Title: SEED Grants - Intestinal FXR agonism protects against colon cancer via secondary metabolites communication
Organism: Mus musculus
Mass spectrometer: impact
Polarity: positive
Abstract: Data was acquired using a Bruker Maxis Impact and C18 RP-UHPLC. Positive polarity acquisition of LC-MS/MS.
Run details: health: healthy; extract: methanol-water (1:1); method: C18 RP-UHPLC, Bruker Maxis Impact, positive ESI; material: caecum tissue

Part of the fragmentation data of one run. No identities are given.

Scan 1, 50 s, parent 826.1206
peaks = [(188.070, 29), (189.071, 4), (205.097, 12), (622.030, 100), (623.029, 13)]

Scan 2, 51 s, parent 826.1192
peaks = [(188.070, 32), (189.074, 4), (205.097, 10), (622.029, 100), (623.033, 10)]

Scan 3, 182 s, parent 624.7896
peaks = [(475.993, 3), (477.989, 4), (540.007, 12), (558.017, 4), (622.028, 100), (623.032, 18)]

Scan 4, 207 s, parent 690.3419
peaks = [(129.102, 13), (200.036, 10), (201.123, 18), (213.123, 100), (214.125, 13), (215.142, 11), (248.094, 16), (311.104, 19), (329.118, 26), (347.117, 10), (394.184, 11), (506.145, 13), (622.028, 11), (631.249, 11)]

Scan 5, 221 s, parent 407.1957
peaks = [(107.053, 10), (163.071, 7), (170.062, 7), (175.072, 10), (191.072, 8), (193.088, 11), (205.091, 6), (222.163, 7), (241.167, 9), (309.078, 8), (321.110, 6), (387.070, 8), (405.259, 6), (407.198, 100)]

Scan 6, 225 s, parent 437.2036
peaks = [(107.053, 6), (151.110, 8), (178.049, 6), (205.098, 9), (264.081, 7), (293.153, 7), (316.062, 6), (366.096, 13), (378.101, 67), (379.102, 19), (380.108, 6), (420.144, 21), (421.141, 17), (437.207, 100)]

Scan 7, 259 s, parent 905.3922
peaks = [(84.082, 3), (120.080, 3), (129.102, 3), (251.104, 3), (255.159, 3), (383.173, 3), (411.234, 3), (552.239, 3), (652.169, 3), (803.978, 3), (809.018, 3), (890.535, 3), (903.372, 8), (905.395, 100)]

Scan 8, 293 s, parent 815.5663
peaks = [(245.154, 12), (271.169, 16), (335.237, 28), (337.252, 17), (353.247, 87), (354.251, 23), (355.263, 100), (356.266, 22), (371.258, 38), (372.261, 9), (373.273, 72), (374.276, 14), (389.267, 29), (390.271, 7)]

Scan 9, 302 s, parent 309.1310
peaks = [(94.037, 7), (101.057, 8), (126.965, 6), (139.096, 7), (145.107, 7), (160.123, 9), (164.873, 8), (167.021, 18), (169.069, 7), (185.089, 9), (234.880, 6), (236.876, 8), (266.133, 7), (309.128, 100)]

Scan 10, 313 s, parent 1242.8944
peaks = [(355.262, 49), (356.266, 12), (373.273, 100), (374.277, 26), (391.284, 12), (392.286, 4), (426.321, 88), (427.324, 24), (431.276, 9), (799.570, 7), (817.580, 47), (818.584, 23), (819.586, 6), (834.608, 6)]

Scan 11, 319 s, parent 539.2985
peaks = [(91.055, 7), (104.107, 6), (109.102, 7), (137.021, 10), (163.149, 10), (184.074, 17), (269.118, 7), (277.219, 6), (316.159, 6), (409.165, 12), (422.286, 6), (440.308, 7), (500.264, 6), (539.296, 100)]

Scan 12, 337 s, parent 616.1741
peaks = [(119.956, 4), (140.069, 6), (413.983, 4), (462.523, 4), (523.294, 6), (526.276, 4), (531.264, 5), (557.159, 51), (558.169, 28), (559.165, 5), (614.182, 4), (614.217, 6), (614.283, 5), (616.175, 100)]

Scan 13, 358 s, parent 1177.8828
peaks = [(339.267, 6), (357.278, 100), (358.281, 24), (375.288, 14), (376.291, 4), (785.590, 12), (786.594, 5)]

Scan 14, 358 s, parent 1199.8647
peaks = [(413.265, 3), (415.281, 100), (416.284, 26), (417.288, 3), (433.292, 27), (434.295, 6), (807.573, 15), (808.576, 8)]

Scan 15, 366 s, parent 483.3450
peaks = [(98.985, 6), (125.000, 15), (173.027, 10), (184.076, 97), (185.079, 7), (189.126, 5), (197.125, 11), (240.112, 7), (299.254, 41), (312.257, 6), (326.206, 6), (379.220, 7), (481.319, 10), (483.343, 100)]

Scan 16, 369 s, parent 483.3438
peaks = [(98.984, 7), (110.102, 7), (149.096, 10), (155.011, 11), (173.017, 11), (184.070, 23), (185.066, 5), (185.140, 6), (299.258, 100), (300.259, 20), (301.262, 6), (312.252, 16), (481.319, 7), (483.341, 64)]

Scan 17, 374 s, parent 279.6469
peaks = [(86.093, 13), (98.986, 25), (118.921, 23), (125.000, 100), (136.931, 15), (154.947, 14), (172.952, 20), (181.026, 13), (184.073, 99), (190.964, 90), (198.967, 16), (210.965, 15), (216.980, 41), (240.100, 25)]

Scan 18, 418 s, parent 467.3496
peaks = [(117.003, 7), (121.103, 13), (145.139, 7), (151.074, 14), (153.090, 6), (155.011, 10), (159.116, 6), (189.129, 8), (191.176, 6), (245.199, 8), (266.945, 7), (299.239, 6), (376.344, 6), (467.348, 100)]

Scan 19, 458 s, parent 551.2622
peaks = [(282.903, 7), (320.241, 7), (343.308, 9), (373.208, 7), (390.732, 8), (446.476, 8), (464.217, 8), (493.225, 8), (509.258, 18), (511.282, 9), (523.271, 15), (531.303, 10), (533.298, 19), (551.264, 100)]

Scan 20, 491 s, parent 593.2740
peaks = [(122.956, 3), (364.149, 3), (447.221, 3), (459.223, 4), (460.233, 4), (461.230, 3), (492.253, 3), (533.258, 25), (534.259, 7), (535.283, 3), (564.228, 3), (565.281, 7), (591.456, 23), (593.273, 100)]

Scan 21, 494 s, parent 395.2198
peaks = [(116.974, 26), (131.001, 26), (148.961, 27), (170.996, 31), (173.009, 36), (174.990, 100), (177.002, 53), (185.010, 37), (189.006, 93), (191.002, 27), (191.021, 30), (199.025, 28), (203.021, 34), (217.035, 23)]

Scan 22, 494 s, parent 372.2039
peaks = [(142.999, 46), (148.961, 21), (153.022, 19), (161.012, 22), (170.996, 52), (173.009, 34), (174.990, 82), (176.985, 37), (177.001, 29), (185.008, 20), (187.006, 23), (189.006, 100), (190.998, 23), (199.026, 20)]

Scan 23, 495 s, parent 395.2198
peaks = [(116.984, 40), (131.001, 33), (148.962, 25), (157.014, 19), (158.993, 42), (170.996, 28), (173.012, 34), (174.992, 100), (177.005, 40), (185.011, 33), (189.007, 70), (199.028, 32), (203.021, 19), (367.199, 19)]

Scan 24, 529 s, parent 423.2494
peaks = [(156.980, 43), (157.017, 27), (170.995, 35), (172.990, 18), (173.011, 27), (174.989, 65), (177.004, 48), (181.050, 20), (185.009, 30), (187.026, 21), (189.006, 100), (191.016, 29), (359.210, 22), (395.229, 21)]

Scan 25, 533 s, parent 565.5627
peaks = [(209.074, 7), (226.034, 6), (259.107, 6), (281.294, 10), (282.279, 100), (283.288, 17), (299.294, 7), (299.334, 7), (309.326, 20), (310.311, 75), (311.309, 12), (327.339, 6), (484.660, 6), (492.173, 6)]

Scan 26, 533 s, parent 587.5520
peaks = [(125.071, 3), (127.060, 3), (162.139, 4), (259.157, 3), (273.163, 4), (299.136, 14), (300.133, 4), (301.152, 100), (302.161, 5), (345.089, 4), (586.042, 5), (587.551, 34)]

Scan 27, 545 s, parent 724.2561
peaks = [(140.072, 4), (149.065, 4), (184.885, 4), (262.905, 5), (338.777, 4), (382.739, 4), (507.703, 5), (528.675, 4), (629.165, 4), (667.205, 6), (683.233, 100), (684.236, 31), (685.235, 46), (686.234, 19)]

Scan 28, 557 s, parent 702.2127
peaks = [(167.053, 22), (223.066, 73), (225.045, 24), (266.998, 13), (281.050, 17), (285.006, 54), (299.062, 52), (300.071, 16), (355.069, 100), (356.073, 36), (357.071, 22), (359.028, 68), (371.105, 26), (429.089, 35)]

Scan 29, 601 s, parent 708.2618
peaks = [(651.200, 8), (653.204, 5), (667.237, 100), (667.738, 6), (668.239, 32), (668.741, 5), (669.239, 39), (669.730, 4), (670.231, 12), (671.210, 5), (685.247, 4), (686.246, 4), (687.246, 6), (708.268, 5)]

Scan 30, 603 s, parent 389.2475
peaks = [(149.068, 7), (151.943, 5), (152.084, 7), (181.026, 6), (184.890, 8), (246.001, 6), (252.163, 6), (255.065, 10), (284.815, 10), (319.220, 6), (345.103, 6), (345.167, 7), (387.236, 40), (389.252, 100)]

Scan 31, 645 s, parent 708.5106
peaks = [(439.203, 16), (495.265, 100), (496.266, 20), (551.328, 96), (552.331, 36), (553.327, 15), (607.388, 87), (608.391, 55), (663.453, 56), (664.453, 22), (665.456, 8), (706.144, 14), (706.481, 12), (706.816, 16)]

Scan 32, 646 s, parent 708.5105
peaks = [(439.201, 21), (495.266, 100), (496.268, 30), (551.328, 56), (552.330, 25), (607.390, 75), (608.394, 24), (609.421, 7), (663.447, 50), (664.456, 16), (665.457, 13), (706.158, 8), (706.481, 15), (706.819, 16)]

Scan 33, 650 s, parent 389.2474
peaks = [(87.118, 5), (161.039, 5), (162.021, 5), (162.048, 12), (162.995, 5), (204.114, 7), (216.927, 6), (275.129, 5), (321.144, 6), (387.234, 33), (389.248, 100)]

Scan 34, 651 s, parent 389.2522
peaks = [(82.944, 7), (134.999, 7), (162.050, 8), (185.980, 5), (191.071, 10), (223.129, 5), (228.090, 6), (270.996, 6), (333.154, 6), (343.222, 6), (387.234, 24), (387.266, 18), (387.311, 7), (389.251, 100)]

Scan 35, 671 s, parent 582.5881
peaks = [(176.062, 7), (190.004, 6), (255.249, 6), (277.141, 7), (281.105, 6), (281.295, 12), (282.277, 100), (283.279, 29), (284.287, 8), (299.303, 41), (300.322, 7), (311.139, 6), (537.548, 9), (561.305, 5)]

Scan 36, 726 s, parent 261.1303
peaks = [(93.069, 7), (107.048, 11), (125.102, 6), (127.941, 4), (149.084, 4), (153.067, 5), (161.111, 5), (164.074, 5), (168.082, 11), (181.099, 4), (187.099, 5), (193.122, 6), (202.095, 6), (261.131, 100)]

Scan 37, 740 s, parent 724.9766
peaks = [(582.016, 7), (602.018, 8), (637.943, 5), (663.953, 4), (681.955, 18), (683.945, 22), (685.947, 6), (701.960, 100), (702.963, 11), (703.960, 40), (704.954, 3), (711.955, 17), (713.953, 6), (724.974, 5)]

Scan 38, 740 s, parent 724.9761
peaks = [(582.018, 11), (602.018, 7), (637.943, 5), (681.954, 14), (683.953, 21), (684.954, 4), (685.940, 7), (701.960, 100), (702.965, 18), (703.959, 51), (704.957, 8), (711.953, 15), (713.962, 4), (724.981, 6)]

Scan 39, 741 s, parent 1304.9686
peaks = [(683.952, 20), (685.951, 6), (701.960, 100), (702.959, 15), (703.960, 40), (704.960, 4), (711.961, 13), (713.957, 7), (1304.980, 19)]

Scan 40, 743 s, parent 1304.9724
peaks = [(681.961, 5), (683.953, 19), (685.956, 8), (701.959, 100), (702.965, 12), (703.960, 38), (704.963, 6), (711.958, 16), (712.969, 5), (713.952, 7), (1304.972, 22)]
